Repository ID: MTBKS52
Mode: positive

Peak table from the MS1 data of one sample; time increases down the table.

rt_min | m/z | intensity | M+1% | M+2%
0.94 | 115.036 | 3.7e1 | - | -
0.95 | 900.186 | 5.6e1 | - | -
0.95 | 364.060 | 5.6e1 | - | -
0.95 | 306.123 | 5.6e1 | - | -
0.95 | 253.063 | 4.2e1 | - | -
0.95 | 852.223 | 4.1e1 | - | -
0.95 | 189.036 | 2.8e1 | - | -
0.96 | 1032.285 | 6.0e1 | - | -
0.96 | 883.234 | 5.3e1 | - | -
0.96 | 1227.338 | 5.1e1 | - | -
0.96 | 475.163 | 3.8e1 | - | -
0.96 | 514.117 | 3.7e1 | - | -
0.96 | 133.057 | 2.9e1 | - | -
0.96 | 157.013 | 2.3e1 | - | -
0.96 | 219.100 | 2.1e1 | - | -
0.96 | 1396.389 | 1.9e1 | - | -
0.96 | 725.180 | 6.3e1 | - | -
0.96 | 740.147 | 2.9e1 | - | -
0.96 | 775.126 | 2.7e1 | - | -
0.96 | 1178.211 | 2.4e1 | - | -
0.97 | 836.114 | 6.4e1 | - | -
0.97 | 525.645 | 4.0e1 | - | -
0.97 | 728.124 | 2.1e1 | - | -
0.97 | 370.070 | 2.1e1 | - | -
0.98 | 435.014 | 9.8e0 | - | -
0.99 | 776.094 | 4.5e1 | - | -
0.99 | 1201.217 | 4.4e1 | - | -
0.99 | 797.123 | 3.8e1 | - | -
0.99 | 499.109 | 2.0e1 | - | -
1.00 | 460.190 | 5.9e1 | - | -
1.00 | 531.048 | 3.3e1 | - | -
1.00 | 874.070 | 3.3e1 | - | -
1.00 | 553.043 | 2.3e1 | - | -
1.00 | 497.007 | 1.4e1 | - | -
1.01 | 138.055 | 3.7e1 | - | -
1.01 | 397.028 | 2.7e1 | - | -
1.01 | 305.998 | 2.4e1 | - | -
1.01 | 433.002 | 1.9e1 | - | -
1.02 | 275.990 | 6.2e1 | - | -
1.03 | 433.010 | 2.2e1 | - | -
1.03 | 463.062 | 1.6e1 | - | -
1.03 | 174.887 | 1.4e1 | - | -
1.03 | 219.019 | 9.1e0 | - | -
1.04 | 495.010 | 4.7e1 | - | -
1.06 | 133.056 | 1.5e1 | - | -
1.06 | 143.031 | 8.3e0 | - | -
1.07 | 230.988 | 2.1e1 | - | -
1.07 | 277.020 | 5.9e1 | - | -
1.07 | 433.991 | 1.4e1 | - | -
1.08 | 451.034 | 9.1e0 | - | -
1.09 | 322.964 | 2.6e1 | - | -
1.09 | 129.016 | 1.2e1 | - | -
1.10 | 247.037 | 2.7e1 | - | -
1.10 | 175.115 | 1.6e1 | - | -
1.10 | 334.958 | 1.5e1 | - | -
1.11 | 369.008 | 1.5e1 | - | -
1.12 | 516.984 | 1.8e1 | - | -
1.12 | 324.971 | 1.4e1 | - | -
1.12 | 159.948 | 1.1e1 | - | -
1.12 | 205.949 | 2.5e1 | - | -
1.12 | 115.037 | 1.6e1 | - | -
1.12 | 303.003 | 7.5e0 | - | -
1.13 | 113.963 | 1.8e1 | - | -
1.13 | 143.946 | 8.1e0 | - | -
1.14 | 362.993 | 4.0e1 | - | -
1.14 | 116.065 | 8.1e0 | - | -
1.16 | 158.959 | 1.9e1 | - | -
1.18 | 113.960 | 2.0e1 | - | -
1.20 | 113.962 | 2.7e1 | - | -
1.20 | 259.956 | 1.5e1 | - | -
1.20 | 157.003 | 1.4e1 | - | -
1.21 | 128.946 | 2.0e1 | - | -
1.22 | 127.035 | 2.4e1 | - | -
1.23 | 117.931 | 8.1e0 | - | -
1.23 | 396.023 | 2.8e1 | - | -
1.24 | 148.062 | 2.9e1 | - | -
1.25 | 263.011 | 5.1e1 | - | -
1.26 | 152.053 | 2.9e1 | - | -
1.26 | 143.953 | 1.1e1 | - | -
1.27 | 141.957 | 4.9e1 | - | -
1.27 | 158.956 | 3.2e1 | - | -
1.29 | 114.068 | 1.2e1 | - | -
1.29 | 217.949 | 1.0e1 | - | -
1.30 | 217.125 | 4.7e1 | - | -
1.30 | 136.061 | 2.9e1 | - | -
1.30 | 101.020 | 8.6e0 | - | -
1.31 | 364.059 | 6.6e1 | - | -
1.32 | 124.037 | 1.5e1 | - | -
1.34 | 143.034 | 1.1e1 | - | -
1.34 | 149.949 | 7.1e0 | - | -
1.37 | 158.957 | 3.5e1 | - | -
1.37 | 128.949 | 3.0e1 | - | -
1.37 | 247.033 | 1.3e1 | - | -
1.37 | 125.019 | 1.3e1 | - | -
1.38 | 130.966 | 2.5e1 | - | -
1.38 | 114.970 | 1.3e1 | - | -
1.38 | 229.144 | 1.2e1 | - | -
1.38 | 115.031 | 1.0e1 | - | -
1.38 | 604.028 | 9.1e0 | - | -
1.39 | 129.014 | 1.1e1 | - | -
